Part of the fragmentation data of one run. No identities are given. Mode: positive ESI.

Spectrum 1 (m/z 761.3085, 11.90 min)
1. 188.1024 | 48
2. 227.0061 | 39
3. 241.1365 | 100
4. 269.0646 | 39
5. 271.0604 | 44
6. 689.5221 | 36
7. 692.7901 | 29
8. 725.5020 | 39
9. 727.5126 | 42
10. 759.6445 | 31

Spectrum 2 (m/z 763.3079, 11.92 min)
1. 188.0930 | 19
2. 241.1280 | 49
3. 269.0556 | 28
4. 271.0516 | 22
5. 457.1501 | 21
6. 459.1465 | 25
7. 689.5009 | 19
8. 725.4854 | 22
9. 727.4817 | 23
10. 761.4666 | 100

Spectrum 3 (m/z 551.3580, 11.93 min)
1. 153.1244 | 22
2. 159.8318 | 27
3. 171.1011 | 39
4. 388.3171 | 22
5. 413.3484 | 32
6. 481.3643 | 100
7. 520.4056 | 22
8. 548.7311 | 52
9. 548.9857 | 21
10. 549.5289 | 29

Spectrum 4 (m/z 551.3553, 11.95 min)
1. 166.1751 | 32
2. 345.3252 | 27
3. 407.4001 | 43
4. 464.7262 | 33
5. 481.4780 | 100
6. 482.4965 | 32
7. 519.5609 | 27
8. 548.8149 | 26
9. 549.6541 | 40
10. 549.6908 | 41

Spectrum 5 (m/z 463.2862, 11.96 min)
1. 159.0341 | 68
2. 176.1860 | 65
3. 227.0554 | 93
4. 244.0919 | 52
5. 275.2918 | 56
6. 287.2198 | 52
7. 381.3318 | 56
8. 461.3911 | 54
9. 461.4920 | 100
10. 463.2913 | 62

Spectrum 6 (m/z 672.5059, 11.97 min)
1. 227.0555 | 7
2. 288.3102 | 9
3. 372.4117 | 15
4. 386.4030 | 6
5. 390.4303 | 100
6. 391.4350 | 23
7. 392.4305 | 12
8. 470.1525 | 6
9. 669.7258 | 5
10. 670.8112 | 10

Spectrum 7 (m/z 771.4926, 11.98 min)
1. 108.1349 | 24
2. 159.0370 | 25
3. 227.0594 | 100
4. 363.0974 | 18
5. 431.1161 | 26
6. 499.1378 | 59
7. 515.5372 | 16
8. 635.1702 | 19
9. 703.2075 | 19
10. 769.8251 | 20

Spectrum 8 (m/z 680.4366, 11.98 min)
1. 208.2413 | 28
2. 227.0575 | 35
3. 363.0945 | 27
4. 426.4072 | 100
5. 427.4151 | 37
6. 428.4095 | 29
7. 613.6292 | 40
8. 663.7623 | 28
9. 677.8188 | 37
10. 678.8227 | 71

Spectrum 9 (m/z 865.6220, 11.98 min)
1. 134.1596 | 46
2. 159.0417 | 54
3. 227.0564 | 81
4. 301.9965 | 44
5. 431.1149 | 96
6. 482.5439 | 49
7. 567.1454 | 50
8. 597.6899 | 100
9. 729.1427 | 43
10. 861.9931 | 55

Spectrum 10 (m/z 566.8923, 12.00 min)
1. 159.0374 | 37
2. 227.0552 | 61
3. 228.0580 | 20
4. 230.1882 | 14
5. 292.1966 | 17
6. 363.0944 | 100
7. 431.1117 | 26
8. 522.8015 | 22
9. 564.7541 | 27
10. 564.8808 | 19

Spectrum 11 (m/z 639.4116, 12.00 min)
1. 178.1538 | 25
2. 220.1797 | 12
3. 228.1900 | 14
4. 356.3673 | 24
5. 370.3867 | 12
6. 388.4095 | 100
7. 389.4169 | 17
8. 569.5690 | 12
9. 570.5823 | 12
10. 637.7005 | 17

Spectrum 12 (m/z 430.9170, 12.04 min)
1. 141.8545 | 6
2. 184.9275 | 6
3. 226.9393 | 6
4. 227.0039 | 100
5. 227.0503 | 8
6. 265.2279 | 7
7. 295.0095 | 6
8. 365.1763 | 6
9. 415.3412 | 8
10. 429.2690 | 11

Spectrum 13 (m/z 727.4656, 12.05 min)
1. 226.9997 | 17
2. 229.1697 | 14
3. 656.6700 | 14
4. 657.5073 | 16
5. 679.6320 | 17
6. 685.5954 | 100
7. 686.6011 | 63
8. 724.6968 | 32
9. 725.5834 | 16
10. 725.6810 | 43

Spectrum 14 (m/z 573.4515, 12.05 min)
1. 227.0323 | 30
2. 266.0236 | 44
3. 292.1260 | 32
4. 309.9316 | 27
5. 319.3022 | 100
6. 320.3044 | 51
7. 435.2986 | 33
8. 570.4473 | 87
9. 570.6321 | 33
10. 571.5603 | 97

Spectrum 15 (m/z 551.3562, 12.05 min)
1. 227.0027 | 60
2. 266.0197 | 53
3. 287.7210 | 56
4. 350.7868 | 55
5. 481.3764 | 74
6. 482.3856 | 52
7. 492.6741 | 63
8. 548.4872 | 56
9. 548.7111 | 62
10. 549.6110 | 100

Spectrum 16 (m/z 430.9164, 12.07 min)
1. 132.0888 | 8
2. 158.9619 | 30
3. 226.9498 | 100
4. 227.9542 | 10
5. 259.0829 | 9
6. 294.9396 | 12
7. 415.2643 | 9
8. 428.2346 | 11
9. 429.1675 | 12
10. 429.3126 | 16

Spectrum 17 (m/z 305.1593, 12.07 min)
1. 114.0277 | 3
2. 191.1821 | 4
3. 194.2351 | 4
4. 194.9680 | 4
5. 303.0983 | 13
6. 303.1254 | 5
7. 305.1550 | 100

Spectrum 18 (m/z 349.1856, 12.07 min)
1. 218.1719 | 4
2. 243.9497 | 4
3. 295.1096 | 4
4. 347.1328 | 10
5. 347.2567 | 4
6. 349.1820 | 100

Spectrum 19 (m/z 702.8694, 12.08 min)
1. 158.9610 | 23
2. 226.9503 | 100
3. 362.9229 | 26
4. 372.2339 | 16
5. 391.2434 | 15
6. 430.9111 | 83
7. 498.9005 | 29
8. 637.3983 | 26
9. 700.3856 | 18
10. 700.5126 | 19

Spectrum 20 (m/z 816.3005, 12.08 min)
1. 150.1279 | 32
2. 226.9525 | 100
3. 362.9236 | 45
4. 466.5287 | 41
5. 576.8440 | 34
6. 694.9500 | 34
7. 813.5367 | 57
8. 814.3693 | 36
9. 814.4852 | 55
10. 816.3033 | 68

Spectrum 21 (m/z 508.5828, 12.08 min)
1. 105.0669 | 13
2. 129.9882 | 14
3. 243.1204 | 16
4. 437.2306 | 31
5. 441.2968 | 12
6. 492.5463 | 16
7. 493.5593 | 18
8. 506.5213 | 16
9. 506.5623 | 17
10. 508.5793 | 100

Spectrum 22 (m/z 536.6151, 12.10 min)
1. 130.0207 | 43
2. 149.1693 | 40
3. 188.0879 | 44
4. 259.2874 | 41
5. 266.0179 | 100
6. 281.1115 | 63
7. 328.0625 | 40
8. 520.2589 | 50
9. 533.4784 | 41
10. 534.4661 | 47

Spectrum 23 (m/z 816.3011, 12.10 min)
1. 158.9957 | 59
2. 227.0031 | 100
3. 362.9985 | 52
4. 372.3180 | 59
5. 589.6312 | 71
6. 751.7012 | 55
7. 779.6785 | 52
8. 812.7294 | 46
9. 814.6379 | 77
10. 814.7560 | 49

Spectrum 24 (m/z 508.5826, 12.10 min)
1. 130.0184 | 44
2. 134.1244 | 33
3. 183.1416 | 42
4. 227.0020 | 50
5. 241.1542 | 32
6. 258.1987 | 31
7. 339.4037 | 31
8. 441.3969 | 36
9. 442.4075 | 32
10. 506.6822 | 100

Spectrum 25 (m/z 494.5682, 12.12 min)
1. 91.0214 | 15
2. 150.1965 | 14
3. 159.0409 | 22
4. 227.0574 | 100
5. 257.0849 | 16
6. 449.9806 | 16
7. 454.0013 | 23
8. 491.5179 | 23
9. 491.5587 | 15
10. 492.5464 | 19

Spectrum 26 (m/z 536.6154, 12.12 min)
1. 149.1127 | 37
2. 238.1980 | 67
3. 261.2994 | 24
4. 266.0887 | 26
5. 281.1826 | 100
6. 299.2072 | 27
7. 326.1503 | 25
8. 503.3382 | 52
9. 505.3410 | 36
10. 535.0851 | 31

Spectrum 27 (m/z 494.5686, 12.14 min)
1. 105.0995 | 22
2. 122.1222 | 23
3. 227.0079 | 100
4. 363.0117 | 57
5. 455.4235 | 26
6. 463.4151 | 22
7. 491.4111 | 50
8. 491.6543 | 23
9. 492.4159 | 44
10. 492.5280 | 37

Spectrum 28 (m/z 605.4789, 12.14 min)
1. 173.1216 | 52
2. 201.0020 | 54
3. 226.9970 | 58
4. 266.0258 | 96
5. 325.2737 | 57
6. 402.0331 | 80
7. 431.0206 | 72
8. 455.4963 | 50
9. 470.0324 | 69
10. 603.5999 | 100

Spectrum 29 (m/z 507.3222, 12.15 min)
1. 149.0629 | 36
2. 184.0882 | 100
3. 236.2972 | 32
4. 339.3408 | 42
5. 437.3372 | 76
6. 438.3376 | 40
7. 471.8949 | 33
8. 492.6598 | 47
9. 505.4152 | 48
10. 505.4552 | 32

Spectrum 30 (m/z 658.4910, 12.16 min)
1. 97.0080 | 3
2. 183.1153 | 4
3. 226.9491 | 4
4. 358.2206 | 4
5. 372.2328 | 22
6. 373.2362 | 4
7. 390.2458 | 100
8. 391.2496 | 29
9. 392.2499 | 9
10. 658.4931 | 8

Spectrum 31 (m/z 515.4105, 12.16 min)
1. 157.9888 | 11
2. 219.0986 | 30
3. 226.9543 | 14
4. 237.1094 | 58
5. 238.1094 | 13
6. 427.2583 | 11
7. 470.4311 | 11
8. 471.4357 | 17
9. 513.2996 | 18
10. 515.4069 | 100

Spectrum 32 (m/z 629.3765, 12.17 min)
1. 226.9496 | 66
2. 252.8870 | 53
3. 372.2312 | 64
4. 373.2378 | 100
5. 375.2350 | 60
6. 388.2269 | 60
7. 559.4191 | 54
8. 627.3355 | 79
9. 627.3733 | 53
10. 627.4846 | 56

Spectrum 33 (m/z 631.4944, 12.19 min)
1. 158.9643 | 16
2. 226.9520 | 19
3. 362.9285 | 27
4. 363.9254 | 5
5. 388.2318 | 6
6. 430.9132 | 18
7. 498.8982 | 9
8. 629.3887 | 11
9. 629.5170 | 15
10. 631.4929 | 100

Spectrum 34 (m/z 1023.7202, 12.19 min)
1. 469.2693 | 20
2. 470.2676 | 15
3. 536.3101 | 38
4. 537.3147 | 13
5. 554.3212 | 82
6. 555.3251 | 27
7. 745.4133 | 40
8. 746.4244 | 16
9. 1021.7073 | 13
10. 1023.7145 | 100

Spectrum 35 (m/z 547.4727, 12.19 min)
1. 226.9529 | 10
2. 273.3359 | 10
3. 363.2423 | 9
4. 411.8414 | 9
5. 464.5125 | 11
6. 482.2623 | 11
7. 545.3301 | 18
8. 545.4125 | 11
9. 545.4626 | 11
10. 547.4686 | 100

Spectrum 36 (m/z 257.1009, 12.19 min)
1. 178.0882 | 7
2. 179.1016 | 7
3. 188.0291 | 6
4. 190.9744 | 5
5. 192.8631 | 6
6. 239.1410 | 7
7. 241.1401 | 6
8. 255.1499 | 6
9. 257.1004 | 100

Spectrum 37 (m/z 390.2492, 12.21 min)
1. 121.9971 | 39
2. 123.1341 | 44
3. 149.0539 | 37
4. 153.1916 | 41
5. 158.9982 | 34
6. 192.9410 | 35
7. 333.2636 | 44
8. 371.3128 | 79
9. 388.3150 | 100
10. 388.4594 | 35

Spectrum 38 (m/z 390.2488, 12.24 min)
1. 121.0096 | 53
2. 167.1234 | 58
3. 185.0820 | 58
4. 269.0224 | 49
5. 317.1560 | 77
6. 320.1834 | 53
7. 320.2938 | 57
8. 371.3074 | 57
9. 375.3129 | 60
10. 387.3183 | 100

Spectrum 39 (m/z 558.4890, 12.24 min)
1. 226.9978 | 100
2. 265.1935 | 57
3. 278.1883 | 61
4. 352.9699 | 96
5. 354.9740 | 69
6. 521.4500 | 59
7. 525.9256 | 72
8. 555.5487 | 74
9. 556.1372 | 72
10. 556.4676 | 81

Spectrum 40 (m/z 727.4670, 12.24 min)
1. 380.4241 | 16
2. 406.2302 | 16
3. 526.4553 | 16
4. 685.5830 | 100
5. 685.7020 | 19
6. 686.5907 | 91
7. 687.5916 | 23
8. 707.8371 | 23
9. 725.6215 | 19
10. 725.7231 | 20

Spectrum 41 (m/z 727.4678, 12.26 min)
1. 159.0001 | 13
2. 266.0253 | 15
3. 303.2025 | 16
4. 321.2722 | 14
5. 664.6041 | 13
6. 664.6400 | 16
7. 685.5876 | 100
8. 686.5934 | 56
9. 687.5986 | 15
10. 724.6519 | 17

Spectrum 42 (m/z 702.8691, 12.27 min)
1. 158.9979 | 35
2. 227.0029 | 100
3. 363.0047 | 16
4. 372.3176 | 18
5. 390.3368 | 32
6. 431.0074 | 47
7. 499.0123 | 16
8. 635.0234 | 17
9. 637.5517 | 20
10. 699.6768 | 15

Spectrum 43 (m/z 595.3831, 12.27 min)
1. 199.1388 | 28
2. 227.0022 | 57
3. 340.0409 | 28
4. 431.0069 | 36
5. 493.3495 | 30
6. 525.4087 | 100
7. 550.7361 | 35
8. 553.5798 | 38
9. 554.6388 | 32
10. 555.5817 | 97

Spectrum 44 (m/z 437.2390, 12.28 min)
1. 184.9311 | 100
2. 185.9308 | 46
3. 226.9905 | 55
4. 301.2395 | 70
5. 301.2819 | 51
6. 320.9422 | 47
7. 322.9359 | 55
8. 363.2307 | 47
9. 367.3393 | 47
10. 435.3215 | 42

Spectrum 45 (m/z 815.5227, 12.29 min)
1. 150.1631 | 100
2. 226.9977 | 63
3. 383.3654 | 55
4. 644.0579 | 58
5. 728.2393 | 60
6. 754.1360 | 74
7. 780.1937 | 61
8. 798.4543 | 61
9. 812.7975 | 59
10. 813.7607 | 59

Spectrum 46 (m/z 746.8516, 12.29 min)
1. 227.0047 | 82
2. 266.0309 | 73
3. 273.2345 | 72
4. 637.5428 | 98
5. 713.5054 | 86
6. 743.1835 | 71
7. 743.7090 | 100
8. 744.7083 | 100
9. 745.0079 | 77
10. 746.8563 | 90

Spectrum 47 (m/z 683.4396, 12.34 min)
1. 141.0812 | 30
2. 226.9739 | 55
3. 297.2163 | 31
4. 379.2883 | 33
5. 390.2837 | 100
6. 391.2488 | 30
7. 391.2801 | 31
8. 426.2384 | 32
9. 452.3293 | 36
10. 681.4493 | 56

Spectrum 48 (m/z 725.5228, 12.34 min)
1. 226.9751 | 70
2. 469.3188 | 90
3. 470.3212 | 43
4. 497.3489 | 80
5. 657.4246 | 46
6. 685.5016 | 93
7. 686.4988 | 100
8. 687.4917 | 36
9. 722.5737 | 53
10. 723.5279 | 37

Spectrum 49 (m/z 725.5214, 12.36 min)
1. 227.0242 | 25
2. 470.4283 | 18
3. 497.4691 | 36
4. 657.5826 | 21
5. 685.6484 | 100
6. 686.6465 | 31
7. 695.6867 | 18
8. 722.7191 | 32
9. 722.7425 | 27
10. 723.7325 | 33

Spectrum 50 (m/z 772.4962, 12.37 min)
1. 130.0298 | 28
2. 159.0151 | 88
3. 227.0226 | 83
4. 363.0366 | 38
5. 431.0474 | 95
6. 499.0556 | 100
7. 567.0684 | 41
8. 769.7418 | 36
9. 769.7940 | 36
10. 770.7038 | 28

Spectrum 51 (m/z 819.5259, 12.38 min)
1. 473.4121 | 13
2. 495.4024 | 25
3. 497.4142 | 16
4. 729.5674 | 16
5. 751.7007 | 100
6. 752.7114 | 55
7. 753.7162 | 31
8. 815.6971 | 31
9. 816.6995 | 29
10. 817.7123 | 16

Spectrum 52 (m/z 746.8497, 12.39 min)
1. 237.2707 | 39
2. 311.3277 | 43
3. 495.4107 | 100
4. 496.4029 | 48
5. 497.4193 | 73
6. 549.6091 | 41
7. 585.6125 | 37
8. 742.9637 | 39
9. 743.7004 | 53
10. 744.9965 | 54

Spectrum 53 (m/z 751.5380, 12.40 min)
1. 226.9524 | 4
2. 495.2949 | 15
3. 497.3087 | 9
4. 684.4371 | 3
5. 710.3852 | 3
6. 747.8494 | 5
7. 748.8503 | 4
8. 749.5185 | 4
9. 749.5525 | 3
10. 751.5364 | 100

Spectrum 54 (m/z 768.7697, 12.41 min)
1. 226.9507 | 100
2. 362.9282 | 30
3. 430.9156 | 26
4. 498.9038 | 50
5. 566.8826 | 30
6. 634.8719 | 65
7. 702.8666 | 42
8. 732.0081 | 29
9. 765.9303 | 19
10. 766.5469 | 37

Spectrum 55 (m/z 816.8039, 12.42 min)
1. 186.1351 | 24
2. 226.9550 | 37
3. 430.9199 | 29
4. 475.8322 | 24
5. 589.4693 | 32
6. 751.5328 | 100
7. 752.5392 | 52
8. 753.5461 | 32
9. 769.0385 | 23
10. 813.4674 | 26

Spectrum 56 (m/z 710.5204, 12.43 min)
1. 122.0975 | 12
2. 265.9555 | 12
3. 269.1864 | 19
4. 430.9236 | 13
5. 432.2137 | 36
6. 433.2138 | 13
7. 495.2620 | 12
8. 663.4525 | 16
9. 708.5072 | 20
10. 710.5143 | 100

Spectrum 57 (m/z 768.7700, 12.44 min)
1. 158.9620 | 31
2. 226.9498 | 100
3. 430.9055 | 27
4. 498.9012 | 49
5. 566.8942 | 37
6. 634.8755 | 75
7. 702.8695 | 33
8. 766.1072 | 24
9. 766.5214 | 41
10. 768.7709 | 34

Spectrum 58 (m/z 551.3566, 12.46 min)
1. 111.0451 | 7
2. 256.2621 | 9
3. 345.0074 | 8
4. 481.2613 | 21
5. 508.5459 | 100
6. 509.5480 | 33
7. 510.5468 | 15
8. 548.5676 | 10
9. 549.3438 | 14
10. 551.3528 | 63

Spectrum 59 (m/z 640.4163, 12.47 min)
1. 261.1356 | 20
2. 374.2446 | 21
3. 388.2286 | 44
4. 408.2719 | 26
5. 497.4608 | 22
6. 636.8199 | 24
7. 638.4393 | 23
8. 638.5598 | 24
9. 638.6879 | 32
10. 640.4095 | 100

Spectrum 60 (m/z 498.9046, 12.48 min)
1. 158.9628 | 37
2. 226.9512 | 100
3. 228.9559 | 10
4. 252.8911 | 7
5. 362.9287 | 28
6. 452.4802 | 21
7. 453.4885 | 8
8. 455.3135 | 14
9. 456.8387 | 10
10. 463.2747 | 17

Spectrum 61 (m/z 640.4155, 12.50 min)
1. 130.1606 | 17
2. 226.9510 | 18
3. 303.1176 | 20
4. 312.2361 | 23
5. 352.0186 | 17
6. 569.3137 | 19
7. 626.4578 | 29
8. 637.3994 | 24
9. 638.6044 | 22
10. 640.4081 | 100

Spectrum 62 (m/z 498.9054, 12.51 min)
1. 158.9650 | 28
2. 226.9532 | 100
3. 362.9291 | 27
4. 452.4822 | 51
5. 453.4926 | 20
6. 495.5644 | 40
7. 496.2498 | 13
8. 496.5768 | 10
9. 497.2553 | 21
10. 497.3502 | 16

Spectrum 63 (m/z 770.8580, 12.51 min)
1. 158.9669 | 24
2. 226.9530 | 100
3. 362.9303 | 13
4. 430.9143 | 36
5. 498.9038 | 39
6. 566.8956 | 19
7. 634.8806 | 24
8. 702.8597 | 17
9. 767.5532 | 13
10. 768.5555 | 17

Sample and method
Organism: Cyanobacteria
Mass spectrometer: maXis
Preparation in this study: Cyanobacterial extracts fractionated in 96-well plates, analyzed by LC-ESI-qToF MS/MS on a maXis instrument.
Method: LC-ESI-qToF MS/MS, maXis
Data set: Cyanobacteria
MassIVE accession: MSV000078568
